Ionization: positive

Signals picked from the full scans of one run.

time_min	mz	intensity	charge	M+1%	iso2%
6.44	268.633	9.6e3	-	-	-
6.44	502.519	6.2e3	-	-	-
6.45	480.817	4.8e4	1	49	-
6.45	997.559	4.1e4	-	-	-
6.45	251.642	3.0e4	2	36	-
6.45	459.246	2.7e4	-	-	-
6.45	308.294	2.2e4	1	20	-
6.45	539.277	1.3e4	2	49	-
6.45	959.600	1.2e4	1	47	-
6.45	778.928	7.1e3	1	42	-
6.45	419.253	6.9e3	-	-	-
6.45	252.643	5.8e3	-	-	-
6.45	512.316	1.5e4	2	71	-
6.45	372.345	1.3e4	1	23	-
6.45	422.301	1.1e4	1	23	-
6.45	544.761	7.7e3	-	-	-
6.45	531.290	6.4e3	2	47	-
6.45	999.567	5.4e3	-	-	-
6.46	544.576	5.9e4	1	4	-
6.46	239.636	1.8e4	-	-	-
6.46	322.631	1.8e4	-	-	-
6.46	426.566	3.5e4	1	6	-
6.46	497.249	1.7e4	2	43	-
6.46	623.298	1.3e4	-	-	-
6.46	486.264	1.1e4	-	-	-
6.46	470.289	1.0e4	2	67	-
6.46	528.363	9.4e3	-	-	-
6.46	435.217	9.1e3	-	-	-
6.46	939.567	5.6e3	1	56	41
6.46	489.770	5.3e3	-	-	-
6.47	955.543	4.0e4	1	44	16
6.47	281.659	2.8e4	-	-	-
6.47	917.595	8.4e3	1	47	-
6.47	526.887	7.5e3	-	-	-
6.47	715.895	5.6e3	1	39	-
6.47	280.959	5.4e3	-	-	-
6.47	272.666	5.1e4	2	43	-
6.47	524.022	4.8e4	-	-	-
6.47	439.896	2.0e4	-	-	-
6.47	524.157	1.7e4	-	-	-
6.47	184.072	1.5e4	-	-	-
6.47	508.285	1.1e4	2	48	-
6.47	282.652	1.0e4	2	28	-
6.47	533.840	9.6e3	2	34	-
6.47	802.003	9.1e3	2	90	-
6.47	770.961	8.3e3	2	75	-
6.47	999.594	7.7e3	-	-	-
6.47	373.873	7.2e3	3	49	-
6.47	271.650	6.6e3	-	-	-
6.47	240.099	6.5e3	-	-	-
6.47	552.319	6.3e3	2	65	-
6.47	981.611	6.2e3	-	-	-
6.47	290.639	5.8e3	2	39	-
6.47	626.459	5.5e3	-	-	-
6.47	550.319	5.3e3	2	47	-
6.48	485.265	5.1e4	-	-	-
6.48	997.586	4.5e4	-	-	-
6.48	913.530	4.0e4	1	42	16
6.48	439.794	3.7e4	-	-	-
6.48	420.286	3.0e4	1	22	-
6.48	491.310	3.0e4	2	61	-
6.48	284.296	2.5e4	1	22	-
6.48	417.236	2.4e4	1	19	-
6.48	717.943	2.1e4	2	77	-
6.48	289.651	1.8e4	2	37	-
6.48	364.260	1.6e4	1	18	-
6.48	736.917	1.4e4	2	75	-
6.48	875.586	1.2e4	1	44	17
6.48	508.290	1.2e4	2	44	-
6.48	518.773	1.2e4	-	-	-
6.48	477.778	9.9e3	-	-	-
6.48	590.330	8.0e3	1	40	-
6.48	870.491	7.8e3	1	42	-
6.48	395.256	7.7e3	1	29	-
6.48	449.785	7.5e3	-	-	-
6.48	802.492	7.5e3	-	-	-
6.48	897.552	7.0e3	1	53	-
6.48	510.790	6.6e3	1	34	-
6.48	521.829	6.1e3	-	-	-
6.48	728.931	5.7e3	2	109	-
6.48	501.300	5.4e3	-	-	-
6.48	260.658	4.0e4	2	29	-
6.48	456.218	3.2e4	-	-	-
6.48	474.229	2.2e4	-	-	-
6.48	230.638	1.3e4	1	22	-
6.48	482.585	1.2e4	-	-	-
6.48	494.218	1.0e4	1	36	49
6.48	247.630	9.8e3	-	-	-
6.48	451.212	8.6e3	-	-	-
6.48	507.283	7.9e3	-	-	-
6.48	460.500	7.1e3	-	-	-
6.48	694.888	6.8e3	2	71	-
6.48	509.287	5.8e3	2	42	-
6.49	479.298	1.5e4	-	-	-
6.49	506.277	1.2e4	-	-	-
6.49	251.152	1.2e4	-	-	-
6.49	476.747	1.1e4	-	-	-
6.49	323.137	6.2e3	2	44	-
6.49	644.262	5.7e3	-	-	-
6.49	468.762	5.4e3	-	-	-
6.49	468.259	5.4e3	-	-	-
6.49	257.601	1.2e4	-	-	-
6.49	539.243	9.3e3	1	25	-
6.49	314.643	7.0e3	1	23	-
6.50	260.149	1.7e4	-	-	-
6.50	530.322	9.4e3	-	-	-
6.50	564.298	8.2e3	-	-	-
6.51	304.302	4.1e4	-	-	-
6.51	321.212	2.0e4	-	-	-
6.51	332.332	1.5e4	-	-	-
6.51	198.939	1.4e4	-	-	-
6.52	533.387	1.1e4	-	-	-
6.52	625.390	7.3e3	-	-	-
6.52	562.242	5.6e3	-	-	-
6.52	572.370	5.2e4	1	27	4
6.52	594.353	1.9e4	1	28	12
6.52	548.371	9.2e3	1	27	-
6.53	518.257	2.8e4	-	-	-
6.53	305.662	9.6e3	2	33	-
6.53	363.320	7.5e3	-	-	-
6.53	480.530	2.2e4	-	-	-
6.53	520.307	1.0e4	-	-	-
6.53	300.992	1.0e4	1	15	13
6.54	414.356	7.9e3	1	28	-
6.55	406.274	1.8e4	1	22	-
6.55	399.176	1.2e4	1	19	-
6.55	489.281	1.0e4	1	42	-
6.56	371.100	9.7e3	-	-	-
6.56	355.068	8.9e3	1	32	-
6.56	273.166	5.3e3	-	-	-
6.56	411.094	4.3e4	1	32	18
6.56	301.140	5.8e3	-	-	-
6.57	342.336	2.1e4	1	23	-
6.57	621.295	6.5e3	1	34	-
6.57	319.136	6.0e3	2	29	-
6.57	143.995	1.2e4	-	-	-
6.57	637.264	6.9e3	-	-	-
6.58	452.373	3.2e4	1	24	5
6.58	524.296	2.4e4	-	-	-
6.58	427.303	5.3e3	-	-	-
6.58	510.356	5.8e4	1	22	-
6.58	81.520	2.0e4	-	-	-
6.58	274.656	1.0e4	2	29	-
6.58	326.378	9.2e3	1	24	-
6.60	252.640	8.1e3	-	-	-
6.61	489.361	6.5e3	-	-	-
6.61	512.307	5.5e3	2	70	-
6.62	440.411	1.2e4	1	28	-
6.62	270.609	1.1e4	-	-	-
6.62	565.254	8.2e3	1	22	-
6.62	502.261	6.3e4	1	20	-
6.62	464.703	3.1e4	1	12	-
6.62	414.357	2.2e4	1	25	7
6.62	483.290	1.8e4	2	49	-
6.62	243.644	1.4e4	-	-	-
6.62	464.817	1.2e4	1	28	-
6.62	441.208	8.4e3	1	21	-
6.62	446.300	5.4e3	1	21	-
6.63	530.357	3.8e4	1	22	-
6.63	292.300	1.8e4	1	19	-
6.63	482.233	1.5e4	-	-	-
6.63	443.244	1.1e4	-	-	-
6.63	520.231	6.8e3	1	45	56
6.63	273.667	2.9e4	2	27	-
6.63	310.310	6.4e3	-	-	-
6.64	525.309	9.1e3	1	19	-
6.64	780.511	6.6e3	1	45	-
6.64	293.662	4.6e4	2	27	-
6.64	507.361	1.0e4	-	-	-
6.64	272.659	8.9e3	2	40	-
6.64	632.322	6.6e3	1	37	-
6.64	548.609	5.7e3	-	-	-
6.65	272.656	9.5e3	2	38	-
6.65	463.213	6.9e3	-	-	-
6.65	450.294	1.7e4	1	19	-
6.65	253.633	1.5e4	2	25	-
6.66	490.290	1.4e4	1	21	-
6.66	309.277	6.8e3	-	-	-
6.67	736.482	8.1e3	1	40	-
6.67	375.248	6.3e3	-	-	-
6.67	283.661	7.5e3	-	-	-
6.68	274.656	5.2e4	2	25	-
6.68	510.585	1.5e4	-	-	-
6.68	594.305	1.2e4	1	31	9
6.68	316.632	5.7e3	-	-	-
6.70	506.323	1.3e4	1	27	-
6.70	692.457	8.9e3	1	30	-
6.70	722.503	7.4e3	1	44	13
6.70	371.276	4.9e4	1	18	2
6.70	305.269	4.6e4	1	16	5
6.70	343.224	8.6e3	-	-	-
6.70	394.350	7.3e3	1	26	-
6.71	349.295	2.7e4	-	-	-
6.71	350.325	2.7e4	1	20	-
6.71	151.096	1.0e4	-	-	-
6.71	389.220	5.5e3	-	-	-
6.72	243.644	6.6e3	-	-	-
6.72	270.605	5.8e3	-	-	-
6.72	486.293	5.6e4	1	18	-
6.72	464.531	4.2e4	1	5	-
